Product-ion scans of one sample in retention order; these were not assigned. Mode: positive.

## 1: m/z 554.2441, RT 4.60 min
| m/z | rel. int. |
|---|---|
| 121.1035 | 10 |
| 173.1334 | 15 |
| 175.1513 | 13 |
| 177.0555 | 20 |
| 181.1038 | 15 |
| 244.1473 | 9 |
| 277.1294 | 15 |
| 288.1863 | 10 |
| 358.6527 | 11 |
| 439.3170 | 15 |
| 446.1581 | 13 |
| 500.2119 | 15 |
| 517.3036 | 10 |
| 518.2238 | 18 |
| 520.2822 | 11 |
| 534.2394 | 9 |
| 536.2382 | 25 |
| 536.3263 | 11 |
| 551.2500 | 18 |
| 551.3053 | 11 |
| 552.3315 | 17 |
| 554.2462 | 100 |

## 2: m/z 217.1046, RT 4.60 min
| m/z | rel. int. |
|---|---|
| 133.9220 | 11 |
| 163.0009 | 6 |
| 171.9457 | 8 |
| 172.1618 | 10 |
| 188.0927 | 10 |
| 192.9933 | 9 |
| 206.0970 | 11 |
| 217.1061 | 100 |

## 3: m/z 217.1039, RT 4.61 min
| m/z | rel. int. |
|---|---|
| 98.9763 | 9 |
| 99.0825 | 15 |
| 128.0703 | 9 |
| 140.0916 | 15 |
| 155.9526 | 10 |
| 158.9987 | 10 |
| 173.9829 | 6 |
| 176.0874 | 4 |
| 183.0780 | 12 |
| 189.1289 | 8 |
| 195.1538 | 9 |
| 204.1011 | 5 |
| 217.1028 | 100 |

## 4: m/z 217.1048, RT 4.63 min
| m/z | rel. int. |
|---|---|
| 109.1030 | 8 |
| 132.9655 | 8 |
| 153.9318 | 5 |
| 155.9707 | 6 |
| 157.0025 | 8 |
| 177.0084 | 8 |
| 201.0202 | 9 |
| 213.9429 | 11 |
| 217.1027 | 100 |

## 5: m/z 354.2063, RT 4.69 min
| m/z | rel. int. |
|---|---|
| 81.0690 | 8 |
| 136.1239 | 5 |
| 141.0529 | 6 |
| 143.0863 | 6 |
| 147.1181 | 7 |
| 149.1396 | 5 |
| 156.0918 | 12 |
| 172.1397 | 7 |
| 194.1124 | 5 |
| 197.2050 | 6 |
| 215.1018 | 6 |
| 247.1657 | 7 |
| 270.1133 | 9 |
| 271.1498 | 7 |
| 282.0954 | 5 |
| 282.1471 | 10 |
| 320.7094 | 8 |
| 329.2090 | 5 |
| 339.3819 | 6 |
| 345.1610 | 7 |
| 352.2285 | 6 |
| 354.2065 | 100 |

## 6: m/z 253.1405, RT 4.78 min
| m/z | rel. int. |
|---|---|
| 81.0671 | 8 |
| 103.0430 | 5 |
| 121.0967 | 8 |
| 153.9883 | 11 |
| 175.0430 | 6 |
| 185.9373 | 6 |
| 195.0798 | 7 |
| 207.0631 | 4 |
| 217.1254 | 6 |
| 232.1666 | 11 |
| 233.9830 | 8 |
| 242.1241 | 13 |
| 249.0528 | 8 |
| 253.1374 | 100 |

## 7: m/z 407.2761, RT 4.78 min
| m/z | rel. int. |
|---|---|
| 132.0804 | 28 |
| 147.0456 | 50 |
| 175.1161 | 21 |
| 195.1286 | 22 |
| 199.1429 | 21 |
| 213.1230 | 21 |
| 215.1432 | 30 |
| 223.1478 | 24 |
| 239.1815 | 22 |
| 243.1371 | 22 |
| 304.1095 | 24 |
| 325.1091 | 24 |
| 333.2243 | 25 |
| 351.2280 | 46 |
| 352.2405 | 23 |
| 353.2472 | 100 |
| 369.2451 | 83 |
| 371.2530 | 43 |
| 387.2538 | 55 |
| 388.2480 | 31 |
| 389.2528 | 27 |
| 407.2770 | 46 |

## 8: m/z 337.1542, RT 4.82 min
| m/z | rel. int. |
|---|---|
| 117.0310 | 5 |
| 144.0798 | 7 |
| 145.0266 | 20 |
| 177.0545 | 100 |
| 178.0581 | 8 |
| 337.1521 | 20 |

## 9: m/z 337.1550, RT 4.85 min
| m/z | rel. int. |
|---|---|
| 108.0711 | 9 |
| 121.1019 | 12 |
| 143.0934 | 14 |
| 145.0262 | 20 |
| 147.0477 | 10 |
| 151.1146 | 10 |
| 153.0839 | 14 |
| 173.1308 | 15 |
| 177.0532 | 100 |
| 178.0639 | 15 |
| 185.2125 | 10 |
| 202.0538 | 9 |
| 206.0821 | 10 |
| 217.1440 | 11 |
| 223.1316 | 9 |
| 233.1502 | 10 |
| 273.2148 | 12 |
| 279.0292 | 16 |
| 294.2950 | 10 |
| 315.1220 | 15 |
| 319.2310 | 16 |
| 332.3859 | 9 |

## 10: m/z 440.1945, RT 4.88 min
| m/z | rel. int. |
|---|---|
| 117.0316 | 5 |
| 145.0275 | 14 |
| 159.1110 | 4 |
| 164.0759 | 3 |
| 177.0544 | 100 |
| 178.0571 | 9 |
| 178.1311 | 5 |
| 205.0667 | 4 |
| 223.0679 | 5 |
| 250.0682 | 4 |
| 264.0768 | 6 |
| 266.0876 | 6 |
| 291.1313 | 8 |
| 294.0756 | 4 |
| 307.0927 | 10 |
| 310.0867 | 4 |
| 325.1044 | 27 |
| 326.1011 | 4 |
| 351.0824 | 11 |
| 352.0907 | 4 |
| 403.2444 | 4 |
| 413.1900 | 5 |

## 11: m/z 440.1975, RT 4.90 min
| m/z | rel. int. |
|---|---|
| 96.0438 | 11 |
| 117.0332 | 15 |
| 119.0879 | 19 |
| 145.0260 | 61 |
| 149.0631 | 24 |
| 151.1084 | 12 |
| 171.1242 | 13 |
| 177.0558 | 100 |
| 178.0600 | 48 |
| 202.1073 | 11 |
| 204.1470 | 11 |
| 249.0513 | 12 |
| 253.1556 | 11 |
| 291.1297 | 16 |
| 307.0936 | 11 |
| 325.1070 | 22 |
| 336.2133 | 11 |
| 349.2249 | 11 |
| 359.1214 | 11 |
| 370.2225 | 13 |
| 421.2494 | 11 |
| 438.4603 | 12 |

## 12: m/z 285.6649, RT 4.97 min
| m/z | rel. int. |
|---|---|
| 149.0307 | 9 |
| 159.1131 | 9 |
| 161.1355 | 11 |
| 175.0205 | 11 |
| 189.0431 | 9 |
| 191.1016 | 14 |
| 193.0387 | 12 |
| 198.0989 | 8 |
| 199.0672 | 9 |
| 205.0980 | 10 |
| 206.1123 | 18 |
| 215.1184 | 62 |
| 219.1349 | 9 |
| 224.1237 | 100 |
| 233.1317 | 33 |
| 242.1361 | 58 |
| 251.1368 | 53 |
| 254.1239 | 14 |
| 260.1476 | 44 |
| 263.1546 | 12 |
| 269.1521 | 15 |
| 272.1544 | 43 |

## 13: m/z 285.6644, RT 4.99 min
| m/z | rel. int. |
|---|---|
| 81.0697 | 26 |
| 95.0879 | 16 |
| 133.1029 | 14 |
| 155.0842 | 13 |
| 175.0184 | 16 |
| 178.0924 | 11 |
| 185.1274 | 12 |
| 192.0962 | 12 |
| 206.1140 | 30 |
| 215.1179 | 87 |
| 217.0760 | 12 |
| 224.1231 | 95 |
| 233.1284 | 100 |
| 242.1346 | 74 |
| 243.1530 | 11 |
| 251.1405 | 63 |
| 254.1450 | 14 |
| 260.1453 | 59 |
| 263.1479 | 15 |
| 272.1564 | 46 |
| 274.1579 | 26 |
| 283.1608 | 16 |

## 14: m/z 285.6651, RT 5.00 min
| m/z | rel. int. |
|---|---|
| 95.0835 | 16 |
| 161.1337 | 18 |
| 178.0995 | 12 |
| 181.0956 | 12 |
| 183.1122 | 12 |
| 203.1223 | 16 |
| 206.1089 | 36 |
| 212.8465 | 13 |
| 215.1170 | 19 |
| 216.8049 | 12 |
| 224.1242 | 100 |
| 233.1210 | 20 |
| 242.1349 | 65 |
| 245.1422 | 14 |
| 251.1408 | 43 |
| 254.1436 | 19 |
| 260.1473 | 56 |
| 262.8519 | 12 |
| 263.1543 | 22 |
| 272.1544 | 31 |
| 274.1603 | 27 |
| 275.1656 | 13 |

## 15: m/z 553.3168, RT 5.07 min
| m/z | rel. int. |
|---|---|
| 151.0781 | 14 |
| 177.0550 | 15 |
| 185.1669 | 20 |
| 191.1740 | 15 |
| 199.1470 | 22 |
| 213.1633 | 13 |
| 381.1929 | 14 |
| 387.1704 | 14 |
| 390.1545 | 16 |
| 419.3213 | 14 |
| 431.2322 | 16 |
| 433.1061 | 18 |
| 445.2078 | 35 |
| 452.2851 | 15 |
| 453.2827 | 19 |
| 456.3693 | 16 |
| 475.3118 | 13 |
| 483.2564 | 23 |
| 535.2582 | 24 |
| 550.3087 | 32 |
| 551.3270 | 16 |
| 553.3200 | 100 |

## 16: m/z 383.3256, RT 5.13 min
| m/z | rel. int. |
|---|---|
| 79.0551 | 3 |
| 81.0716 | 3 |
| 121.0992 | 3 |
| 123.1147 | 3 |
| 137.0571 | 4 |
| 165.1715 | 3 |
| 231.2026 | 3 |
| 232.1211 | 3 |
| 233.1328 | 3 |
| 320.2976 | 3 |
| 330.2797 | 3 |
| 339.2094 | 3 |
| 347.2523 | 3 |
| 348.2895 | 41 |
| 349.3002 | 9 |
| 361.1439 | 3 |
| 365.3169 | 100 |
| 366.3171 | 34 |
| 373.7575 | 3 |
| 381.2539 | 4 |
| 381.3194 | 5 |
| 383.3272 | 17 |

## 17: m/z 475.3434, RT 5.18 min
| m/z | rel. int. |
|---|---|
| 121.0996 | 40 |
| 135.1165 | 36 |
| 159.1153 | 75 |
| 175.1451 | 31 |
| 177.1622 | 50 |
| 189.1578 | 40 |
| 249.1900 | 28 |
| 397.3149 | 38 |
| 410.2617 | 29 |
| 419.3376 | 31 |
| 421.3045 | 29 |
| 431.2745 | 85 |
| 432.2771 | 28 |
| 437.3399 | 100 |
| 438.3351 | 37 |
| 439.3161 | 35 |
| 454.2599 | 29 |
| 455.3510 | 35 |
| 456.3500 | 36 |
| 457.3299 | 75 |
| 473.2976 | 31 |
| 473.3537 | 92 |

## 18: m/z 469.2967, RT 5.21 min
| m/z | rel. int. |
|---|---|
| 161.1311 | 6 |
| 195.1442 | 7 |
| 355.2625 | 18 |
| 373.2727 | 8 |
| 411.2216 | 17 |
| 428.2678 | 6 |
| 429.2305 | 37 |
| 430.2339 | 8 |
| 431.2732 | 11 |
| 436.7712 | 8 |
| 437.2770 | 37 |
| 437.7710 | 18 |
| 438.2682 | 6 |
| 446.2774 | 100 |
| 446.7799 | 44 |
| 447.2411 | 70 |
| 448.2393 | 28 |
| 449.2789 | 8 |
| 457.7897 | 13 |
| 458.2969 | 7 |
| 465.2519 | 14 |
| 466.2567 | 7 |

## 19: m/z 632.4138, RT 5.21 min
| m/z | rel. int. |
|---|---|
| 147.0424 | 3 |
| 159.1169 | 4 |
| 173.1332 | 7 |
| 185.1347 | 4 |
| 254.2021 | 4 |
| 260.1664 | 4 |
| 355.2596 | 11 |
| 356.2609 | 5 |
| 419.2472 | 4 |
| 429.2308 | 16 |
| 430.2364 | 8 |
| 431.2772 | 6 |
| 432.1885 | 5 |
| 447.1675 | 4 |
| 447.2397 | 31 |
| 448.2491 | 10 |
| 465.2500 | 14 |
| 613.2321 | 4 |
| 614.9005 | 5 |
| 622.4189 | 4 |
| 623.9124 | 4 |
| 632.4141 | 100 |

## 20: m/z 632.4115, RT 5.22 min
| m/z | rel. int. |
|---|---|
| 116.0694 | 8 |
| 137.0598 | 6 |
| 173.1319 | 8 |
| 181.0497 | 6 |
| 185.1342 | 6 |
| 191.1568 | 9 |
| 214.1301 | 6 |
| 223.1696 | 6 |
| 324.0853 | 6 |
| 337.2508 | 6 |
| 338.2587 | 6 |
| 355.2618 | 10 |
| 393.2687 | 9 |
| 411.2310 | 8 |
| 429.2317 | 8 |
| 430.2439 | 7 |
| 447.2347 | 34 |
| 448.2473 | 14 |
| 465.2476 | 16 |
| 466.2591 | 7 |
| 553.2753 | 6 |
| 632.4098 | 100 |

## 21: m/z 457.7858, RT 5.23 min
| m/z | rel. int. |
|---|---|
| 175.1407 | 16 |
| 189.1634 | 20 |
| 199.1527 | 16 |
| 200.1452 | 10 |
| 213.1315 | 10 |
| 213.1599 | 14 |
| 246.1580 | 10 |
| 323.2341 | 19 |
| 341.2471 | 85 |
| 342.2464 | 16 |
| 355.2565 | 16 |
| 359.2549 | 100 |
| 360.2696 | 15 |
| 409.1799 | 15 |
| 409.2377 | 28 |
| 418.7490 | 23 |
| 419.2683 | 14 |
| 427.2052 | 12 |
| 427.2769 | 11 |
| 445.2080 | 27 |
| 455.2228 | 14 |
| 455.3163 | 20 |

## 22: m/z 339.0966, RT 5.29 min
| m/z | rel. int. |
|---|---|
| 111.0808 | 16 |
| 119.0863 | 14 |
| 131.0915 | 21 |
| 141.0195 | 13 |
| 154.0613 | 13 |
| 162.0643 | 20 |
| 194.1284 | 14 |
| 212.0445 | 14 |
| 221.0717 | 22 |
| 237.0596 | 22 |
| 249.0610 | 14 |
| 257.0762 | 16 |
| 265.0605 | 100 |
| 293.0567 | 35 |
| 294.0519 | 17 |
| 299.1492 | 13 |
| 314.9431 | 13 |
| 321.0865 | 91 |
| 322.0880 | 31 |
| 337.1006 | 24 |
| 337.2364 | 15 |
| 339.1006 | 45 |

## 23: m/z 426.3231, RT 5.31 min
| m/z | rel. int. |
|---|---|
| 107.0834 | 8 |
| 117.0698 | 8 |
| 119.0494 | 9 |
| 127.0355 | 8 |
| 137.0981 | 8 |
| 189.0437 | 8 |
| 189.1629 | 9 |
| 192.1120 | 9 |
| 206.1137 | 12 |
| 210.0826 | 8 |
| 224.1609 | 9 |
| 259.1655 | 17 |
| 287.1984 | 9 |
| 328.6532 | 9 |
| 337.2462 | 13 |
| 353.1819 | 8 |
| 355.2609 | 100 |
| 356.0243 | 8 |
| 356.2699 | 37 |
| 373.2672 | 43 |
| 374.2779 | 22 |
| 426.3228 | 26 |

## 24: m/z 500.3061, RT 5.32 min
| m/z | rel. int. |
|---|---|
| 107.0824 | 6 |
| 126.0204 | 16 |
| 133.0992 | 7 |
| 163.1452 | 6 |
| 185.1278 | 6 |
| 211.1492 | 6 |
| 215.1839 | 11 |
| 302.1388 | 7 |
| 321.2561 | 6 |
| 339.2591 | 8 |
| 383.2499 | 8 |
| 384.2625 | 11 |
| 401.3576 | 6 |
| 405.3302 | 6 |
| 418.3361 | 7 |
| 464.2810 | 100 |
| 465.2854 | 33 |
| 466.2710 | 7 |
| 482.2923 | 26 |
| 483.2967 | 8 |
| 497.2222 | 6 |
| 500.3095 | 16 |

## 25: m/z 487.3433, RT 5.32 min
| m/z | rel. int. |
|---|---|
| 83.0755 | 10 |
| 110.0986 | 10 |
| 119.0852 | 11 |
| 131.0864 | 13 |
| 133.1037 | 10 |
| 135.1159 | 21 |
| 147.1148 | 17 |
| 159.1183 | 15 |
| 161.1342 | 12 |
| 189.1597 | 22 |
| 205.1572 | 10 |
| 251.1609 | 10 |
| 290.1579 | 10 |
| 414.3012 | 11 |
| 425.3089 | 11 |
| 438.3103 | 12 |
| 451.2729 | 10 |
| 453.3555 | 10 |
| 471.3125 | 28 |
| 472.3672 | 11 |
| 485.3277 | 12 |
| 487.3426 | 100 |

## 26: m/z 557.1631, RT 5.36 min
| m/z | rel. int. |
|---|---|
| 115.9607 | 7 |
| 134.0339 | 11 |
| 145.0295 | 12 |
| 146.0292 | 8 |
| 157.0913 | 7 |
| 161.1327 | 9 |
| 169.0536 | 12 |
| 177.0543 | 100 |
| 187.0751 | 7 |
| 294.2286 | 8 |
| 297.1747 | 7 |
| 303.0868 | 8 |
| 361.2687 | 8 |
| 383.2865 | 8 |
| 475.3012 | 11 |
| 475.3485 | 10 |
| 514.3660 | 7 |
| 538.3358 | 9 |
| 555.2675 | 13 |
| 555.2937 | 12 |
| 555.3336 | 8 |
| 555.3971 | 8 |

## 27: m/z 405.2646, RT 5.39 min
| m/z | rel. int. |
|---|---|
| 119.0820 | 23 |
| 123.0809 | 15 |
| 137.1000 | 21 |
| 159.1170 | 15 |
| 171.1191 | 26 |
| 173.1333 | 23 |
| 177.1302 | 16 |
| 181.1226 | 23 |
| 201.1588 | 15 |
| 209.1323 | 19 |
| 263.1978 | 18 |
| 287.2014 | 19 |
| 341.2420 | 41 |
| 351.2348 | 28 |
| 353.2468 | 51 |
| 359.2542 | 19 |
| 369.2391 | 49 |
| 371.2580 | 50 |
| 387.2501 | 100 |
| 388.2561 | 31 |
| 389.2657 | 39 |
| 405.2632 | 53 |

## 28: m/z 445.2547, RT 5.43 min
| m/z | rel. int. |
|---|---|
| 127.0862 | 12 |
| 133.0639 | 63 |
| 158.1118 | 10 |
| 168.0460 | 11 |
| 177.0364 | 11 |
| 198.1334 | 10 |
| 217.1936 | 9 |
| 235.1218 | 9 |
| 247.9646 | 13 |
| 254.2018 | 12 |
| 263.0108 | 10 |
| 279.1116 | 11 |
| 297.1295 | 19 |
| 299.2393 | 11 |
| 407.3232 | 10 |
| 413.2070 | 10 |
| 415.1021 | 13 |
| 427.2416 | 55 |
| 429.3071 | 13 |
| 443.2887 | 11 |
| 443.3481 | 10 |
| 445.2497 | 100 |

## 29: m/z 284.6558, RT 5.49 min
| m/z | rel. int. |
|---|---|
| 123.9843 | 16 |
| 151.0600 | 17 |
| 152.0507 | 16 |
| 186.0808 | 15 |
| 204.0994 | 30 |
| 210.1101 | 36 |
| 211.1222 | 27 |
| 213.1732 | 15 |
| 214.1110 | 73 |
| 223.1204 | 82 |
| 232.1195 | 100 |
| 235.1039 | 23 |
| 241.1275 | 58 |
| 250.1373 | 36 |
| 253.1344 | 42 |
| 257.2503 | 31 |
| 260.0656 | 16 |
| 262.1324 | 34 |
| 271.1272 | 16 |
| 271.1469 | 28 |
| 275.1608 | 17 |
| 282.1521 | 26 |

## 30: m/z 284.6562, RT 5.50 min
| m/z | rel. int. |
|---|---|
| 119.0813 | 12 |
| 140.1440 | 15 |
| 145.1068 | 17 |
| 167.0326 | 22 |
| 173.0683 | 16 |
| 184.0867 | 16 |
| 187.0413 | 13 |
| 191.0835 | 13 |
| 193.0115 | 13 |
| 195.0836 | 17 |
| 204.1112 | 13 |
| 211.0987 | 17 |
| 214.1102 | 31 |
| 223.1153 | 35 |
| 224.1215 | 16 |
| 232.1210 | 62 |
| 241.1281 | 100 |
| 250.1285 | 31 |
| 253.1335 | 23 |
| 259.1442 | 13 |
| 262.1419 | 25 |
| 271.1495 | 54 |

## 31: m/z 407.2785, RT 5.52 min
| m/z | rel. int. |
|---|---|
| 107.0457 | 24 |
| 123.0429 | 28 |
| 134.1050 | 15 |
| 149.0629 | 13 |
| 165.0570 | 21 |
| 167.1041 | 14 |
| 195.1162 | 13 |
| 199.1461 | 17 |
| 211.1448 | 20 |
| 213.1665 | 19 |
| 215.1432 | 14 |
| 325.2535 | 18 |
| 335.2301 | 31 |
| 343.2701 | 18 |
| 344.2664 | 16 |
| 353.2499 | 100 |
| 354.2484 | 38 |
| 355.2576 | 13 |
| 371.2588 | 82 |
| 372.2689 | 20 |
| 389.2693 | 51 |
| 407.2803 | 53 |

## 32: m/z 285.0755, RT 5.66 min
| m/z | rel. int. |
|---|---|
| 83.0508 | 3 |
| 109.0623 | 4 |
| 149.0689 | 5 |
| 153.0886 | 5 |
| 164.0508 | 5 |
| 167.0302 | 8 |
| 169.0683 | 4 |
| 181.1586 | 4 |
| 197.0518 | 6 |
| 224.0441 | 3 |
| 224.1236 | 5 |
| 229.0344 | 4 |
| 229.0898 | 5 |
| 232.1195 | 5 |
| 240.2305 | 3 |
| 242.0558 | 14 |
| 253.2147 | 6 |
| 257.0764 | 4 |
| 267.0670 | 5 |
| 273.1528 | 4 |
| 275.2512 | 5 |
| 285.0768 | 100 |

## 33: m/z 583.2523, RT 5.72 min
| m/z | rel. int. |
|---|---|
| 97.1007 | 6 |
| 210.1179 | 10 |
| 213.1008 | 10 |
| 253.1339 | 7 |
| 280.1428 | 9 |
| 297.1216 | 71 |
| 298.1257 | 23 |
| 299.1362 | 9 |
| 325.1902 | 6 |
| 378.2256 | 7 |
| 392.1202 | 7 |
| 399.2187 | 12 |
| 423.2298 | 7 |
| 448.1873 | 7 |
| 469.2597 | 8 |
| 496.2701 | 8 |
| 498.2907 | 7 |
| 500.2507 | 16 |
| 532.2991 | 7 |
| 566.2329 | 7 |
| 581.3571 | 8 |
| 583.2574 | 100 |

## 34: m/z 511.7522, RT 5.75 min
| m/z | rel. int. |
|---|---|
| 109.1038 | 14 |
| 184.0699 | 29 |
| 196.2435 | 19 |
| 201.1567 | 15 |
| 219.0148 | 14 |
| 261.0247 | 27 |
| 271.0582 | 16 |
| 293.0162 | 16 |
| 299.2374 | 13 |
| 363.3111 | 22 |
| 395.3349 | 15 |
| 401.1352 | 14 |
| 473.7546 | 14 |
| 477.2090 | 14 |
| 481.0979 | 34 |
| 492.2445 | 17 |
| 500.2471 | 100 |
| 500.7533 | 46 |
| 501.2513 | 15 |
| 502.3545 | 17 |
| 508.3466 | 16 |
| 509.3386 | 15 |

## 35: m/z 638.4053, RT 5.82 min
| m/z | rel. int. |
|---|---|
| 133.1026 | 7 |
| 134.0597 | 100 |
| 135.0599 | 15 |
| 137.0572 | 6 |
| 149.0618 | 8 |
| 152.0710 | 99 |
| 161.1393 | 6 |
| 255.2093 | 11 |
| 328.1672 | 7 |
| 331.1810 | 7 |
| 416.1071 | 6 |
| 441.3782 | 7 |
| 451.3374 | 7 |
| 469.3160 | 6 |
| 470.3325 | 8 |
| 487.3338 | 7 |
| 490.2018 | 6 |
| 555.3943 | 9 |
| 566.7642 | 10 |
| 613.0616 | 9 |
| 620.7330 | 7 |
| 638.4046 | 62 |

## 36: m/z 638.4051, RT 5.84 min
| m/z | rel. int. |
|---|---|
| 107.0674 | 15 |
| 130.0880 | 11 |
| 134.0583 | 61 |
| 152.0679 | 29 |
| 173.1301 | 11 |
| 187.1519 | 14 |
| 191.1704 | 12 |
| 195.0966 | 11 |
| 231.1301 | 12 |
| 247.1944 | 14 |
| 321.6589 | 13 |
| 324.1447 | 10 |
| 325.6925 | 10 |
| 359.1626 | 12 |
| 427.2156 | 13 |
| 429.3415 | 12 |
| 436.2403 | 11 |
| 464.2313 | 11 |
| 549.2180 | 12 |
| 562.0276 | 13 |
| 618.3715 | 10 |
| 638.4068 | 100 |

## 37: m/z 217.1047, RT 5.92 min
| m/z | rel. int. |
|---|---|
| 98.9749 | 17 |
| 99.1375 | 10 |
| 140.0023 | 8 |
| 143.1050 | 8 |
| 145.1040 | 11 |
| 150.9856 | 9 |
| 173.0748 | 10 |
| 198.0053 | 12 |
| 217.1048 | 100 |

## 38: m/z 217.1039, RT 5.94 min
| m/z | rel. int. |
|---|---|
| 123.0813 | 9 |
| 151.9724 | 6 |
| 153.9329 | 5 |
| 155.9699 | 8 |
| 157.0371 | 9 |
| 158.0821 | 8 |
| 174.9530 | 10 |
| 210.9920 | 9 |
| 217.1022 | 100 |

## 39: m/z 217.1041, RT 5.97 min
| m/z | rel. int. |
|---|---|
| 128.0606 | 10 |
| 132.0970 | 9 |
| 133.9257 | 12 |
| 149.9606 | 9 |
| 155.9707 | 15 |
| 168.0583 | 13 |
| 180.9950 | 10 |
| 217.1033 | 100 |

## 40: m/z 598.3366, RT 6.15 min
| m/z | rel. int. |
|---|---|
| 111.1189 | 3 |
| 145.0114 | 3 |
| 162.0555 | 100 |
| 163.0561 | 9 |
| 165.0574 | 4 |
| 165.0908 | 4 |
| 177.1635 | 4 |
| 189.0663 | 5 |
| 190.0514 | 38 |
| 191.0534 | 4 |
| 208.0576 | 88 |
| 209.0598 | 25 |
| 278.1401 | 4 |
| 338.2648 | 4 |
| 355.2715 | 9 |
| 412.9598 | 3 |
| 483.2596 | 3 |
| 544.1561 | 4 |
| 563.2473 | 8 |
| 575.2881 | 5 |
| 581.8420 | 4 |
| 598.3322 | 11 |

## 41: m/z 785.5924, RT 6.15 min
| m/z | rel. int. |
|---|---|
| 149.1327 | 5 |
| 161.1327 | 5 |
| 163.1484 | 4 |
| 177.1617 | 4 |
| 181.1214 | 3 |
| 207.1400 | 4 |
| 240.2344 | 3 |
| 247.1689 | 8 |
| 275.2021 | 6 |
| 339.2645 | 15 |
| 357.2770 | 100 |
| 358.2833 | 20 |
| 359.2904 | 6 |
| 375.2917 | 33 |
| 376.2929 | 5 |
| 391.2681 | 3 |
| 405.1988 | 4 |
| 410.3677 | 3 |
| 503.2055 | 3 |
| 591.5854 | 3 |
| 767.5961 | 4 |
| 783.4540 | 5 |

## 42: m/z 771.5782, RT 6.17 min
| m/z | rel. int. |
|---|---|
| 149.1332 | 5 |
| 163.1507 | 5 |
| 175.1477 | 8 |
| 181.1147 | 4 |
| 189.1654 | 4 |
| 193.1169 | 4 |
| 253.1828 | 4 |
| 283.2407 | 5 |
| 325.2492 | 18 |
| 326.2496 | 5 |
| 343.2643 | 100 |
| 344.2658 | 45 |
| 357.2845 | 15 |
| 361.2745 | 36 |
| 362.2804 | 11 |
| 379.2789 | 13 |
| 391.2820 | 4 |
| 396.3181 | 5 |
| 409.2568 | 4 |
| 423.3645 | 6 |
| 757.5640 | 4 |
| 771.5743 | 12 |

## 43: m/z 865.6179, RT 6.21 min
| m/z | rel. int. |
|---|---|
| 175.0568 | 10 |
| 175.1496 | 15 |
| 191.1783 | 15 |
| 192.1792 | 12 |
| 205.0699 | 10 |
| 215.1784 | 15 |
| 229.1202 | 10 |
| 233.1517 | 16 |
| 247.1671 | 17 |
| 325.2501 | 17 |
| 343.2616 | 100 |
| 344.2627 | 25 |
| 355.2693 | 12 |
| 359.2560 | 15 |
| 361.2752 | 15 |
| 373.2748 | 13 |
| 379.2914 | 11 |
| 391.2834 | 44 |
| 392.2899 | 11 |
| 413.2632 | 21 |
| 469.3289 | 96 |
| 488.3387 | 10 |

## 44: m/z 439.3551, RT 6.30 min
| m/z | rel. int. |
|---|---|
| 97.1038 | 16 |
| 121.0988 | 20 |
| 123.1179 | 26 |
| 135.1187 | 17 |
| 156.0780 | 20 |
| 161.1364 | 24 |
| 173.1343 | 33 |
| 175.1495 | 24 |
| 184.0737 | 16 |
| 205.1899 | 21 |
| 215.1796 | 18 |
| 217.1063 | 15 |
| 226.1725 | 15 |
| 227.1788 | 32 |
| 273.2222 | 20 |
| 287.2423 | 20 |
| 389.2881 | 22 |
| 413.2227 | 21 |
| 417.0258 | 18 |
| 437.2386 | 17 |
| 437.2868 | 17 |
| 439.3580 | 100 |

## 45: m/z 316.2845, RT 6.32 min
| m/z | rel. int. |
|---|---|
| 98.9797 | 7 |
| 109.1008 | 8 |
| 119.0840 | 7 |
| 149.0489 | 7 |
| 163.0695 | 7 |
| 169.0673 | 12 |
| 171.1375 | 7 |
| 192.0861 | 8 |
| 223.1634 | 8 |
| 234.1405 | 10 |
| 241.1454 | 9 |
| 247.1686 | 11 |
| 248.1536 | 16 |
| 277.1663 | 12 |
| 281.2381 | 8 |
| 285.8903 | 9 |
| 287.1063 | 9 |
| 291.2658 | 8 |
| 297.1727 | 10 |
| 298.2761 | 16 |
| 307.1977 | 9 |
| 316.2805 | 100 |

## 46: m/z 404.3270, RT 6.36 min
| m/z | rel. int. |
|---|---|
| 110.0665 | 6 |
| 135.0922 | 5 |
| 147.0417 | 3 |
| 157.1042 | 3 |
| 213.1624 | 2 |
| 239.1848 | 2 |
| 287.1556 | 3 |
| 315.2727 | 2 |
| 331.3103 | 37 |
| 332.3100 | 8 |
| 337.2337 | 3 |
| 343.3066 | 4 |
| 358.3228 | 19 |
| 359.3466 | 7 |
| 360.3369 | 5 |
| 361.2644 | 3 |
| 361.3450 | 4 |
| 371.2581 | 3 |
| 385.2812 | 3 |
| 389.2638 | 3 |
| 402.2148 | 3 |
| 404.3267 | 100 |

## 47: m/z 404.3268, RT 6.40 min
| m/z | rel. int. |
|---|---|
| 121.0769 | 4 |
| 149.1269 | 3 |
| 214.1265 | 3 |
| 215.1460 | 3 |
| 225.1669 | 5 |
| 233.1721 | 3 |
| 235.0091 | 3 |
| 235.1693 | 4 |
| 267.1618 | 3 |
| 322.7294 | 3 |
| 331.3065 | 30 |
| 332.3172 | 5 |
| 333.7189 | 4 |
| 343.3098 | 5 |
| 347.1394 | 3 |
| 358.3220 | 27 |
| 359.2473 | 3 |
| 359.3253 | 7 |
| 360.3396 | 13 |
| 362.1826 | 3 |
| 390.2122 | 3 |
| 404.3281 | 100 |

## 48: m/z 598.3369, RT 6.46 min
| m/z | rel. int. |
|---|---|
| 147.1188 | 3 |
| 162.0550 | 81 |
| 163.0580 | 3 |
| 190.0490 | 29 |
| 191.0509 | 4 |
| 199.1531 | 3 |
| 208.0594 | 100 |
| 209.0636 | 15 |
| 213.1649 | 4 |
| 227.1792 | 3 |
| 239.1775 | 4 |
| 254.2041 | 5 |
| 273.1839 | 2 |
| 335.2540 | 3 |
| 355.2643 | 30 |
| 356.2649 | 11 |
| 562.3171 | 7 |
| 575.3116 | 4 |
| 580.3298 | 7 |
| 598.3381 | 10 |

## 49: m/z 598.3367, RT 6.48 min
| m/z | rel. int. |
|---|---|
| 144.0444 | 2 |
| 162.0542 | 36 |
| 163.0579 | 5 |
| 190.0477 | 12 |
| 192.0576 | 2 |
| 208.0599 | 100 |
| 209.0635 | 14 |
| 213.1628 | 2 |
| 335.2546 | 12 |
| 336.2618 | 5 |
| 355.2639 | 17 |
| 356.2675 | 6 |
| 373.2700 | 3 |
| 562.3185 | 6 |
| 575.3201 | 3 |
| 580.3303 | 5 |
| 595.3304 | 2 |
| 598.3314 | 10 |

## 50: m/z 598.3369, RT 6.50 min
| m/z | rel. int. |
|---|---|
| 119.0829 | 7 |
| 146.0563 | 9 |
| 162.0569 | 42 |
| 163.0570 | 6 |
| 190.0480 | 41 |
| 191.0499 | 16 |
| 207.1380 | 6 |
| 208.0588 | 100 |
| 209.0652 | 18 |
| 227.1735 | 7 |
| 254.2023 | 7 |
| 274.1887 | 7 |
| 281.0366 | 6 |
| 283.1536 | 5 |
| 319.2098 | 6 |
| 335.2576 | 44 |
| 336.2657 | 7 |
| 355.2596 | 61 |
| 356.2617 | 21 |
| 405.3098 | 5 |
| 580.3360 | 11 |
| 595.3954 | 6 |

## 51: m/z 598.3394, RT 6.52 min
| m/z | rel. int. |
|---|---|
| 162.0533 | 59 |
| 163.0579 | 3 |
| 190.0503 | 16 |
| 191.0517 | 5 |
| 208.0604 | 100 |
| 209.0626 | 13 |
| 213.1642 | 4 |
| 214.1732 | 3 |
| 255.2039 | 3 |
| 335.2548 | 6 |
| 343.1187 | 2 |
| 355.2614 | 36 |
| 356.2680 | 13 |
| 373.2674 | 3 |
| 562.3183 | 6 |
| 580.3261 | 4 |
| 581.3247 | 2 |

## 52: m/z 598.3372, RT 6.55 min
| m/z | rel. int. |
|---|---|
| 93.0679 | 3 |
| 159.1155 | 3 |
| 162.0551 | 62 |
| 163.0578 | 9 |
| 190.0503 | 14 |
| 191.0532 | 5 |
| 208.0588 | 100 |
| 209.0605 | 14 |
| 210.0633 | 2 |
| 211.0376 | 2 |
| 218.0595 | 2 |
| 221.1533 | 5 |
| 242.2795 | 2 |
| 245.1464 | 2 |
| 319.2437 | 3 |
| 337.2497 | 4 |
| 355.2230 | 2 |
| 355.2611 | 31 |
| 356.2662 | 10 |
| 562.3165 | 4 |
| 580.3434 | 4 |
| 598.3390 | 4 |

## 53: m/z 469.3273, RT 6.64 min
| m/z | rel. int. |
|---|---|
| 104.1056 | 39 |
| 125.0016 | 14 |
| 133.1004 | 7 |
| 159.1189 | 9 |
| 177.1663 | 10 |
| 184.0720 | 100 |
| 189.1657 | 9 |
| 205.1220 | 7 |
| 217.1972 | 7 |
| 233.1481 | 7 |
| 245.1537 | 10 |
| 285.2386 | 8 |
| 291.1599 | 10 |
| 373.2389 | 10 |
| 385.2335 | 11 |
| 415.3190 | 15 |
| 423.3203 | 7 |
| 450.2980 | 8 |
| 451.3397 | 10 |
| 455.3164 | 11 |
| 467.2806 | 11 |
| 469.3257 | 81 |

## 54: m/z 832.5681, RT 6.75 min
| m/z | rel. int. |
|---|---|
| 268.2600 | 3 |
| 299.2573 | 100 |
| 300.2603 | 20 |
| 357.2781 | 3 |
| 437.1895 | 7 |
| 438.2013 | 3 |
| 440.2770 | 68 |
| 441.2776 | 12 |
| 445.2037 | 3 |

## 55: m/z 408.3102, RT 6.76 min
| m/z | rel. int. |
|---|---|
| 95.0890 | 7 |
| 119.0894 | 10 |
| 157.1026 | 7 |
| 195.1343 | 8 |
| 211.1422 | 7 |
| 213.1590 | 8 |
| 229.1612 | 9 |
| 241.1582 | 7 |
| 337.2487 | 29 |
| 337.2779 | 8 |
| 338.2587 | 11 |
| 339.2612 | 10 |
| 355.2619 | 100 |
| 356.2682 | 12 |
| 357.2376 | 8 |
| 357.2776 | 45 |
| 358.2831 | 14 |
| 373.0959 | 9 |
| 373.2745 | 32 |
| 375.2800 | 7 |
| 406.2901 | 7 |
| 408.3105 | 57 |

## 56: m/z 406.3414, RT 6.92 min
| m/z | rel. int. |
|---|---|
| 107.0599 | 1 |
| 114.9656 | 1 |
| 167.0118 | 2 |
| 189.1639 | 1 |
| 195.1071 | 2 |
| 268.2972 | 3 |
| 333.3260 | 40 |
| 334.3300 | 10 |
| 335.1656 | 1 |
| 341.2345 | 2 |
| 347.0115 | 1 |
| 357.7004 | 2 |
| 359.9065 | 1 |
| 360.1825 | 1 |
| 360.3377 | 18 |
| 360.7926 | 1 |
| 361.3295 | 3 |
| 362.3506 | 5 |
| 363.3606 | 5 |
| 382.9996 | 1 |
| 383.2210 | 1 |
| 406.3425 | 100 |

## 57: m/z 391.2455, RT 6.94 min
| m/z | rel. int. |
|---|---|
| 93.0701 | 2 |
| 95.0840 | 3 |
| 97.1045 | 3 |
| 104.0709 | 3 |
| 109.0656 | 4 |
| 132.0660 | 3 |
| 133.0675 | 5 |
| 159.1126 | 2 |
| 189.1603 | 2 |
| 205.1610 | 3 |
| 279.2252 | 3 |
| 318.2039 | 3 |
| 324.1326 | 2 |
| 335.1016 | 2 |
| 348.6758 | 2 |
| 354.2617 | 2 |
| 359.6664 | 3 |
| 372.3131 | 3 |
| 375.2910 | 3 |
| 381.2655 | 4 |
| 389.2389 | 3 |
| 391.2430 | 100 |

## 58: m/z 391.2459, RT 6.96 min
| m/z | rel. int. |
|---|---|
| 110.1001 | 3 |
| 145.1043 | 4 |
| 146.1088 | 4 |
| 175.1086 | 4 |
| 178.1604 | 5 |
| 197.0237 | 3 |
| 200.0186 | 3 |
| 232.9892 | 4 |
| 234.1454 | 4 |
| 239.0992 | 3 |
| 247.0986 | 5 |
| 262.2259 | 4 |
| 281.1288 | 4 |
| 313.1335 | 3 |
| 331.2177 | 3 |
| 368.9341 | 4 |
| 371.6595 | 4 |
| 379.1340 | 5 |
| 389.1259 | 3 |
| 389.2142 | 3 |
| 389.3138 | 3 |
| 391.2452 | 100 |

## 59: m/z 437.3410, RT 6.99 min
| m/z | rel. int. |
|---|---|
| 85.1026 | 3 |
| 95.0849 | 3 |
| 119.0849 | 2 |
| 133.1030 | 3 |
| 142.0283 | 3 |
| 155.0115 | 2 |
| 161.1311 | 2 |
| 189.1633 | 5 |
| 199.1511 | 3 |
| 201.1618 | 3 |
| 205.1965 | 3 |
| 213.1624 | 3 |
| 225.2206 | 3 |
| 268.2656 | 13 |
| 299.2578 | 100 |
| 300.2600 | 10 |
| 379.2242 | 3 |
| 419.3362 | 5 |
| 420.3354 | 3 |
| 422.2660 | 15 |
| 423.2800 | 2 |
| 437.3424 | 15 |

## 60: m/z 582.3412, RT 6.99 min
| m/z | rel. int. |
|---|---|
| 87.1022 | 3 |
| 119.0841 | 3 |
| 145.1017 | 5 |
| 146.0595 | 64 |
| 147.0629 | 4 |
| 159.1215 | 3 |
| 174.0531 | 27 |
| 192.0658 | 100 |
| 193.0644 | 16 |
| 225.1765 | 3 |
| 247.1684 | 3 |
| 337.2590 | 4 |
| 355.2622 | 28 |
| 356.2645 | 17 |
| 357.2648 | 2 |
| 473.1877 | 2 |
| 533.3198 | 3 |
| 546.3253 | 5 |
| 564.3292 | 4 |
| 579.3401 | 3 |
| 579.3802 | 3 |
| 580.4195 | 3 |

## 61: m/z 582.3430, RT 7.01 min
| m/z | rel. int. |
|---|---|
| 133.1033 | 6 |
| 146.0589 | 47 |
| 147.0582 | 4 |
| 174.0544 | 26 |
| 184.0721 | 6 |
| 185.1299 | 7 |
| 192.0641 | 100 |
| 193.0664 | 12 |
| 227.1720 | 5 |
| 245.1588 | 9 |
| 247.1633 | 4 |
| 273.1846 | 5 |
| 338.2598 | 5 |
| 355.2680 | 38 |
| 356.2625 | 7 |
| 373.2741 | 4 |
| 515.2902 | 5 |
| 539.2053 | 4 |
| 561.3192 | 4 |
| 564.3298 | 9 |
| 565.3485 | 5 |
| 582.3464 | 7 |

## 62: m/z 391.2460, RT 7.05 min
| m/z | rel. int. |
|---|---|
| 119.0861 | 6 |
| 144.0947 | 4 |
| 152.0536 | 5 |
| 166.0584 | 5 |
| 172.9575 | 4 |
| 177.1603 | 5 |
| 179.0675 | 5 |
| 189.1540 | 5 |
| 201.1684 | 4 |
| 203.1072 | 5 |
| 204.1122 | 5 |
| 207.1355 | 6 |
| 210.9372 | 4 |
| 214.9575 | 6 |
| 245.0721 | 4 |
| 313.1660 | 7 |
| 353.2083 | 4 |
| 357.1726 | 4 |
| 367.2574 | 6 |
| 388.7303 | 4 |
| 389.2154 | 7 |
| 391.2429 | 100 |

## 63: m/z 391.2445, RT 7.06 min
| m/z | rel. int. |
|---|---|
| 86.0623 | 4 |
| 109.1005 | 5 |
| 121.1007 | 3 |
| 138.0666 | 3 |
| 139.0729 | 3 |
| 139.1104 | 4 |
| 157.1241 | 4 |
| 165.0444 | 4 |
| 195.1229 | 5 |
| 199.1757 | 4 |
| 208.1312 | 4 |
| 244.1322 | 4 |
| 245.0255 | 5 |
| 255.1814 | 4 |
| 279.1621 | 5 |
| 287.1213 | 3 |
| 316.8983 | 4 |
| 356.1778 | 4 |
| 356.2469 | 4 |
| 375.2620 | 3 |
| 389.2526 | 4 |
| 391.2437 | 100 |

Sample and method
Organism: Mus musculus
Acquired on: maXis
Sample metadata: health: autism spectrum disorder model
Study: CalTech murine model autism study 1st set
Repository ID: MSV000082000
